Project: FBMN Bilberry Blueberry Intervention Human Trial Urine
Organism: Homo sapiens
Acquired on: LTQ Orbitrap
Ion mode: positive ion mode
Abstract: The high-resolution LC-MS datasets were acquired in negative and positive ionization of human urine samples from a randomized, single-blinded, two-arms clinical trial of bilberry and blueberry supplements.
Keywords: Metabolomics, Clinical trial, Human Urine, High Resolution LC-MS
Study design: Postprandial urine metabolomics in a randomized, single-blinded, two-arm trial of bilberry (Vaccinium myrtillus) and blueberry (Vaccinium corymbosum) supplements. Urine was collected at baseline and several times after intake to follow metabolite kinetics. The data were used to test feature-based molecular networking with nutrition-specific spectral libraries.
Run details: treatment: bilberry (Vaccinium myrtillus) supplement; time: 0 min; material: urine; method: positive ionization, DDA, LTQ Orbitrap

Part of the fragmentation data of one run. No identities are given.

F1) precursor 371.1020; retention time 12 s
m/z, intensity
131.8915, 14
131.9247, 10
131.9454, 10
131.9734, 9
132.0099, 8
132.0243, 8
132.0354, 9
168.0765, 8
197.0038, 8
197.0235, 11
197.0608, 12
197.0831, 14
197.0976, 11
197.1818, 11
197.2140, 8
199.2388, 8
200.0684, 16
270.1237, 7
270.1518, 12
325.7216, 8
325.8935, 10
340.7334, 9
340.8351, 18
340.8738, 40
343.0113, 15
348.9385, 8
352.8474, 11
355.0707, 100

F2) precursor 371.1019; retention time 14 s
m/z, intensity
120.0450, 15
131.8486, 9
131.8584, 12
131.8750, 10
131.8932, 15
131.9222, 9
131.9567, 9
131.9845, 9
138.9067, 9
142.8636, 12
196.9471, 9
196.9740, 12
197.0141, 13
197.0260, 13
197.0581, 14
197.1271, 14
197.1537, 11
197.1791, 11
197.2082, 10
199.2431, 13
200.0681, 18
270.1014, 18
340.8389, 55
340.9490, 9
343.0076, 17
348.9248, 10
352.7817, 18
355.0703, 100

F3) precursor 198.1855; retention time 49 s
m/z, intensity
69.0696, 6
70.9106, 5
70.9237, 8
70.9278, 7
70.9315, 6
70.9421, 6
70.9485, 8
70.9625, 8
70.9804, 6
70.9840, 6
71.0016, 8
71.0191, 6
71.0364, 4
83.0855, 5
84.9596, 50
120.0383, 5
131.9117, 4
131.9382, 4
154.9503, 17
170.0235, 6
170.9453, 100
188.9560, 20

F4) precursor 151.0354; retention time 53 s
m/z, intensity
66.0190, 3
70.9124, 4
70.9275, 5
70.9304, 5
70.9340, 2
70.9393, 3
70.9444, 4
70.9515, 3
70.9626, 5
70.9683, 3
70.9749, 4
70.9911, 3
71.0022, 2
71.0074, 2
110.0087, 100
128.0193, 19
131.8742, 3
131.8876, 2
131.9402, 2
131.9553, 2
131.9945, 3
132.0396, 3

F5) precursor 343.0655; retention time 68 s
m/z, intensity
120.0426, 8
131.8941, 7
131.9400, 7
131.9894, 7
132.0541, 4
142.8597, 6
167.0315, 100
172.8618, 4
174.8896, 8
181.0134, 5
196.8682, 4
197.0141, 7
197.0336, 5
197.0527, 5
197.0683, 7
197.0940, 5
197.1250, 7
197.1449, 6
197.1714, 5
197.1966, 7
199.0213, 32
199.2397, 7
200.0658, 10
250.2717, 4
270.0949, 10
326.0043, 4
340.7082, 4
340.8245, 27

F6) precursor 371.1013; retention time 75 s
m/z, intensity
94.8585, 7
120.0523, 11
131.8650, 9
131.8800, 7
131.9103, 13
131.9534, 7
131.9648, 11
132.0018, 7
142.8736, 7
168.0754, 9
197.0048, 13
197.0215, 6
197.0397, 14
197.0527, 12
197.0886, 16
197.1162, 10
197.1554, 13
197.2044, 12
197.2319, 13
199.2406, 12
200.0631, 15
270.1262, 18
325.7897, 10
325.9250, 11
340.7374, 48
343.0098, 15
352.8196, 15
355.0698, 100

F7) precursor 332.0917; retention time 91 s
m/z, intensity
94.8652, 7
120.0498, 8
120.0615, 11
131.8536, 10
131.8618, 13
131.8760, 9
131.9046, 12
131.9212, 9
131.9325, 12
131.9855, 7
131.9952, 8
142.8826, 7
170.9710, 11
196.9552, 9
196.9769, 12
197.0164, 8
197.0327, 9
197.0601, 18
197.0854, 12
197.1233, 12
197.1748, 14
197.2020, 9
199.2409, 10
200.0670, 20
245.9606, 7
270.1323, 15
314.0811, 100
325.7250, 7

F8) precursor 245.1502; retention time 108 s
m/z, intensity
70.8796, 5
70.8970, 9
70.9033, 5
70.9079, 7
70.9130, 4
70.9159, 4
70.9196, 9
70.9268, 4
70.9352, 5
70.9389, 7
70.9473, 5
70.9593, 7
70.9782, 5
70.9960, 5
131.8893, 4
131.9030, 5
132.0655, 100
142.8627, 4
196.9736, 4
197.0402, 4
197.1130, 6
197.1926, 5
199.2425, 4
200.0643, 7

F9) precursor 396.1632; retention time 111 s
m/z, intensity
120.0414, 4
131.8370, 4
131.8437, 4
131.8530, 4
131.8685, 6
131.9223, 4
131.9696, 5
151.0615, 64
196.9146, 5
196.9474, 6
196.9760, 6
197.0309, 5
197.0530, 5
197.0965, 7
197.1208, 6
197.1757, 4
199.2404, 5
200.0647, 8
270.0909, 8
283.1039, 100
325.6958, 4
325.8844, 4
340.7289, 5
340.7830, 21
340.8257, 5
343.0064, 8
352.7722, 6
378.1383, 13

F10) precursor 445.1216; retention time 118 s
m/z, intensity
120.0461, 14
131.8315, 7
131.8428, 13
131.8773, 13
131.8901, 9
131.9146, 9
132.0011, 7
142.8623, 11
170.9712, 10
196.8645, 9
196.8837, 10
196.9209, 15
197.0026, 17
197.0272, 9
197.0453, 12
197.1275, 11
199.2404, 9
200.0639, 13
270.1033, 17
325.6619, 7
340.7547, 9
340.7972, 46
341.0198, 11
342.9984, 14
348.9188, 9
352.7884, 18
409.1502, 13
429.0892, 100

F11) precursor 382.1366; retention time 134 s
m/z, intensity
120.0513, 11
131.8286, 6
131.8502, 10
131.9417, 6
136.0618, 100
142.8715, 7
196.8053, 6
196.8301, 10
196.8494, 9
196.8683, 15
196.9251, 15
196.9514, 10
196.9858, 15
197.0653, 11
197.1448, 9
199.2405, 9
200.0603, 14
206.0817, 6
270.1143, 16
280.1983, 7
315.8691, 7
325.6538, 7
340.6677, 8
340.7744, 27
340.8010, 26
343.0047, 13
352.8034, 14
357.8259, 6

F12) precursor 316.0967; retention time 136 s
m/z, intensity
94.8556, 4
120.0527, 5
131.8271, 5
131.8431, 6
131.8625, 5
131.8899, 5
142.8728, 5
168.0773, 4
196.8341, 7
196.8536, 5
196.8726, 5
196.8845, 5
196.9212, 6
196.9504, 4
196.9848, 7
197.0371, 6
197.0648, 8
197.1164, 5
199.2363, 6
200.0603, 10
203.0486, 100
213.0693, 22
267.1012, 4
270.1154, 7
270.1330, 6
307.3260, 4

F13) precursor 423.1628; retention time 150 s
m/z, intensity
120.0619, 13
131.8227, 8
131.8385, 9
131.8497, 9
131.8657, 13
131.9075, 12
131.9182, 13
131.9333, 8
131.9687, 8
142.8829, 10
168.0733, 9
196.9420, 10
196.9706, 14
197.0252, 11
197.0897, 12
197.1326, 9
197.1528, 8
197.1699, 12
199.2407, 11
200.0621, 15
209.0901, 9
227.1030, 100
270.1393, 18
325.6931, 11
340.7451, 49
343.0049, 15
352.8307, 17
409.2043, 15

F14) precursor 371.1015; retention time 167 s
m/z, intensity
95.0551, 4
120.0504, 10
131.8259, 6
131.8676, 9
131.9034, 9
131.9386, 5
131.9622, 4
131.9845, 6
131.9969, 5
142.8701, 8
168.0770, 4
170.9753, 5
196.9024, 6
196.9208, 7
196.9819, 8
197.0399, 11
197.0823, 8
197.1162, 7
197.1662, 4
197.1899, 6
197.2143, 4
199.2388, 8
200.0634, 12
270.1100, 11
340.7599, 32
343.0203, 8
352.7996, 12
355.0702, 100

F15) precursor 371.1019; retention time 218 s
m/z, intensity
120.0444, 14
131.8466, 12
131.8537, 13
131.8672, 11
131.9101, 15
131.9378, 8
131.9695, 10
132.0143, 10
142.8621, 9
196.9305, 8
196.9493, 16
197.0315, 17
197.0487, 9
197.0902, 12
197.1176, 8
197.1443, 15
197.2025, 11
197.2296, 8
199.2369, 12
200.0597, 16
270.1003, 21
325.6893, 10
340.7475, 47
340.8523, 7
342.9999, 9
348.9271, 10
352.7832, 19
355.0701, 100

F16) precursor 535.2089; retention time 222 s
m/z, intensity
191.0895, 8
192.0959, 26
193.1021, 11
210.1288, 100
340.7465, 3

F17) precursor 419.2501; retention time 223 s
m/z, intensity
150.0852, 3
191.0896, 8
192.0959, 28
193.1019, 13
210.1288, 100
340.7251, 2
340.7650, 4
352.7767, 2

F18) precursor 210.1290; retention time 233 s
m/z, intensity
70.8924, 5
70.8964, 5
70.9098, 8
70.9145, 8
70.9230, 8
70.9287, 5
70.9331, 7
70.9569, 10
70.9649, 4
70.9747, 4
120.0396, 5
131.8525, 5
131.8735, 4
131.9174, 5
131.9398, 4
191.0897, 25
192.0958, 100
193.1022, 43
196.9402, 4
197.0391, 6
197.0609, 5
197.1011, 4
197.2339, 4
200.0596, 5

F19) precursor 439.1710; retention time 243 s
m/z, intensity
120.0688, 10
131.8396, 8
131.8478, 9
131.8727, 10
131.8931, 9
131.9413, 9
131.9590, 8
170.9684, 9
196.9387, 12
196.9813, 10
197.0173, 14
197.0451, 8
197.0621, 8
197.1031, 9
197.1181, 9
197.1401, 9
197.1909, 10
199.2344, 9
200.0587, 15
263.0525, 14
263.1394, 100
270.1524, 13
340.7029, 7
340.7614, 37
342.9970, 15
348.9109, 8
352.8474, 12
409.2241, 9

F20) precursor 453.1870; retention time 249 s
m/z, intensity
120.0492, 12
131.8574, 11
131.8682, 10
131.9059, 8
131.9237, 8
131.9422, 7
131.9730, 6
132.0178, 6
142.8680, 10
196.9671, 12
197.0501, 11
197.0677, 8
197.0865, 7
197.1062, 8
197.1360, 11
197.1619, 9
197.2401, 6
199.2370, 9
200.0576, 14
270.1099, 14
277.1550, 100
325.7188, 7
325.7571, 8
340.7613, 38
340.8031, 10
342.9908, 12
352.7951, 13
409.1614, 11

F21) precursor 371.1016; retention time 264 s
m/z, intensity
94.8579, 11
120.0554, 11
131.8526, 10
131.8800, 11
131.8860, 9
131.8955, 14
131.9017, 9
131.9347, 12
196.9403, 13
196.9729, 12
197.0048, 13
197.0211, 12
197.0881, 10
197.1307, 16
197.1662, 9
197.1898, 9
197.2107, 9
199.2365, 9
200.0589, 14
270.1240, 17
325.7343, 13
325.9043, 9
340.7610, 9
340.8137, 50
342.9847, 16
348.9298, 9
352.8153, 17
355.0700, 100

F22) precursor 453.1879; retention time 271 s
m/z, intensity
120.0546, 9
131.8286, 6
131.8636, 8
131.8961, 8
131.9123, 10
131.9292, 8
131.9748, 4
142.8738, 7
168.0700, 4
196.8993, 8
196.9120, 9
196.9650, 6
196.9840, 6
197.0303, 9
197.0724, 9
197.0947, 5
197.1542, 10
197.2337, 6
199.2379, 7
200.0585, 12
270.1220, 12
277.1549, 100
325.7928, 6
340.7543, 31
340.8609, 6
342.9988, 10
352.8127, 10
409.1793, 10

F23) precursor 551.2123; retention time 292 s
m/z, intensity
197.0449, 2
197.1429, 2
200.0607, 2
270.0758, 3
270.1493, 3
287.1004, 100
311.1246, 4
328.1517, 5
329.1344, 3
340.8014, 7
343.0087, 2
352.8495, 2
379.1517, 2
415.1465, 4
446.1931, 9
466.8714, 3
489.1993, 4
507.2086, 12
533.1884, 13
534.1705, 4

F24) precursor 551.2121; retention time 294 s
m/z, intensity
142.8598, 8
168.0728, 8
196.9962, 11
197.0116, 11
197.0240, 15
197.0487, 17
197.0756, 11
197.0999, 15
197.1247, 13
197.1601, 14
197.2107, 10
197.2410, 18
199.2346, 11
200.0627, 17
270.0931, 19
287.1005, 100
325.8215, 9
340.7829, 52
343.0031, 18
348.9236, 9
352.7736, 21
409.1375, 15
419.0558, 8
466.8654, 20
474.9186, 13
480.1694, 10
507.2142, 11
533.1812, 11

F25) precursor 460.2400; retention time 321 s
m/z, intensity
120.0491, 11
131.8609, 11
131.8999, 7
131.9137, 10
131.9389, 8
131.9561, 7
131.9753, 9
132.0177, 8
168.0725, 8
172.8693, 7
196.9611, 12
197.0358, 13
197.0453, 10
197.0969, 12
197.1419, 10
197.1646, 9
197.2212, 9
199.2389, 13
200.0609, 14
270.1096, 12
283.6848, 21
340.7999, 41
343.0058, 14
352.7959, 15
397.2084, 34
409.1576, 13
430.2576, 7
443.2127, 100

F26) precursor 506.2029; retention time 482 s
m/z, intensity
131.9206, 9
131.9424, 7
131.9615, 10
131.9915, 6
132.0301, 9
132.0593, 7
168.0736, 5
197.0368, 9
197.0586, 8
197.1200, 14
197.1776, 10
197.2204, 12
197.2438, 5
199.2380, 10
200.0600, 12
270.1208, 15
325.8259, 5
325.9532, 7
330.1701, 100
340.8124, 35
340.9199, 6
343.0052, 10
348.9230, 7
352.8123, 11
409.1810, 10
466.8666, 16
474.9224, 9
480.2180, 9

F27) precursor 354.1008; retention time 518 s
m/z, intensity
120.0445, 10
131.8590, 6
131.8710, 9
131.8959, 7
131.9091, 8
131.9220, 6
131.9458, 5
131.9633, 5
132.0099, 5
132.0253, 5
142.8632, 8
168.0702, 6
196.9717, 8
197.0179, 8
197.0513, 11
197.1073, 8
197.1409, 9
197.1717, 5
197.1883, 6
197.2264, 5
197.2517, 8
200.0581, 10
270.1004, 12
274.1444, 100
325.7101, 6
340.8096, 33
342.9992, 13
348.9189, 5

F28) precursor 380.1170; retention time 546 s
m/z, intensity
131.9081, 7
131.9242, 10
131.9529, 11
131.9686, 14
132.0128, 8
164.1078, 9
173.0930, 7
197.0486, 8
197.0661, 9
197.0992, 7
197.1301, 13
197.1512, 12
197.1879, 7
197.2113, 9
197.2294, 9
199.2333, 11
200.0585, 15
270.0862, 7
283.6853, 22
300.1601, 100
325.8416, 7
340.8059, 41
340.9093, 10
342.9871, 12
352.7706, 7
352.8110, 9
353.2500, 10
362.1673, 13

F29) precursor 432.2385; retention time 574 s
m/z, intensity
120.0630, 6
131.9309, 5
131.9727, 8
131.9966, 6
132.0135, 7
132.0309, 7
132.0470, 4
132.1312, 4
142.8850, 5
168.0666, 4
197.0796, 4
197.1083, 4
197.1320, 4
197.1557, 8
197.1820, 7
197.2071, 4
199.2352, 6
200.0565, 10
267.1266, 4
270.1446, 8
281.1021, 7
340.8430, 24
342.9940, 8
348.9388, 5
352.8357, 7
369.1645, 6
387.1805, 100
409.2079, 4

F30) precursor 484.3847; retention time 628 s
m/z, intensity
120.0540, 14
131.9770, 12
131.9969, 8
132.0203, 9
132.0411, 8
132.0589, 9
132.0872, 10
142.8744, 11
197.1269, 11
197.1455, 11
197.1766, 11
197.2035, 9
197.2251, 11
197.2441, 12
199.2321, 8
200.0544, 19
270.1209, 15
279.1376, 8
326.0044, 9
340.8636, 49
342.9881, 14
348.9324, 9
352.8125, 17
409.1793, 11
466.8443, 18
467.3583, 100
474.9314, 10
480.2177, 12

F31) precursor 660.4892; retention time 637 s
m/z, intensity
197.2135, 10
197.2285, 10
199.2313, 11
200.0500, 16
207.0459, 7
256.1956, 6
270.0854, 20
273.2452, 7
280.2168, 7
284.8668, 6
326.0824, 8
340.8365, 17
340.8888, 48
340.9359, 13
340.9932, 7
342.9979, 16
348.9173, 9
352.7617, 20
378.1416, 7
408.6516, 7
409.1239, 14
466.8600, 22
474.9109, 13
480.1454, 14
571.4154, 33
639.2255, 6
643.4636, 100
648.9333, 7

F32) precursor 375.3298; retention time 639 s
m/z, intensity
120.0508, 9
131.9662, 4
132.0076, 6
132.0237, 5
132.0494, 6
132.0718, 6
132.0888, 6
132.0946, 6
132.1189, 7
142.8683, 7
197.1756, 10
197.1866, 11
197.2161, 7
199.2301, 8
200.0520, 8
211.2054, 25
270.1123, 11
281.1066, 5
281.8499, 5
283.6847, 13
313.2375, 100
325.9119, 5
326.0779, 5
326.1850, 6
340.8726, 30
340.9333, 5
342.9916, 11
352.7966, 9

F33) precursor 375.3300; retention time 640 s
m/z, intensity
120.0441, 10
131.9581, 10
131.9720, 6
131.9936, 8
132.0191, 7
132.0330, 11
132.0558, 10
132.0830, 8
132.0997, 7
142.8622, 8
197.0961, 7
197.1306, 10
197.1633, 7
197.1766, 8
197.1956, 10
197.2368, 7
197.2517, 7
199.2277, 7
200.0507, 18
211.2059, 28
270.1001, 12
313.2379, 100
340.7682, 9
340.8747, 28
340.9320, 13
342.9941, 15
348.9235, 9
352.7836, 13

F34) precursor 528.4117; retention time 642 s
m/z, intensity
142.8638, 8
168.0630, 9
172.8647, 7
185.1705, 6
197.1046, 8
197.1288, 9
197.1473, 9
197.2043, 8
197.2225, 14
197.2460, 11
199.2282, 11
200.0523, 15
270.1003, 18
279.2752, 7
283.6850, 28
325.8397, 7
326.0112, 11
326.1427, 9
340.8501, 43
340.9096, 7
342.9866, 18
352.7832, 19
371.2256, 10
409.1399, 13
466.8422, 19
474.9309, 12
480.1802, 12
511.3848, 100

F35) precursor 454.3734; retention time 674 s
m/z, intensity
120.0475, 6
131.9468, 3
131.9583, 5
131.9878, 3
132.0031, 3
132.0191, 4
132.0384, 5
132.0688, 3
142.8660, 4
168.0740, 3
197.0893, 4
197.1098, 5
197.1699, 4
197.1907, 3
197.2131, 4
197.2429, 4
199.2304, 4
200.0255, 2
200.0547, 6
270.1059, 6
325.9625, 4
326.1431, 2
340.8869, 18
343.0053, 6
352.7895, 7
363.7886, 4
409.1548, 4
437.3478, 100

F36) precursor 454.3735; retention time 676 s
m/z, intensity
120.0508, 10
131.9499, 6
131.9659, 8
132.0091, 7
132.0200, 7
132.0488, 8
132.0715, 7
132.1189, 6
142.8702, 8
197.0927, 12
197.1204, 7
197.1746, 11
197.2025, 6
197.2451, 11
199.2306, 9
200.0547, 14
270.1127, 14
279.7722, 7
325.9128, 5
325.9420, 8
340.8668, 39
340.9283, 5
342.9832, 13
346.6841, 6
352.8009, 14
363.7907, 6
409.1664, 10
437.3479, 100

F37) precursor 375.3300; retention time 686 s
m/z, intensity
120.0308, 12
132.0055, 7
132.0256, 9
132.0502, 12
132.0669, 11
132.0820, 11
132.1170, 11
132.1598, 9
142.8464, 11
168.0729, 8
197.1796, 7
197.2040, 10
197.2208, 12
199.2275, 8
200.0546, 17
211.2070, 21
250.1867, 7
270.0697, 13
313.2376, 100
325.9726, 9
326.1369, 8
340.8589, 12
340.9070, 41
340.9576, 12
341.0116, 8
343.0037, 18
348.8957, 9
352.7434, 14

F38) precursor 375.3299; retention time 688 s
m/z, intensity
120.0442, 18
132.0019, 14
132.0282, 7
132.0458, 14
132.0583, 7
132.0783, 10
132.0983, 11
132.1422, 8
142.8618, 12
168.0602, 8
197.1623, 9
197.1865, 11
197.1929, 11
197.2471, 19
199.2313, 8
200.0564, 16
211.2053, 30
235.8645, 7
270.0981, 16
283.6848, 26
313.2375, 100
326.1052, 7
326.1673, 8
340.8315, 9
340.8825, 46
340.9929, 9
342.9825, 16
352.7796, 20
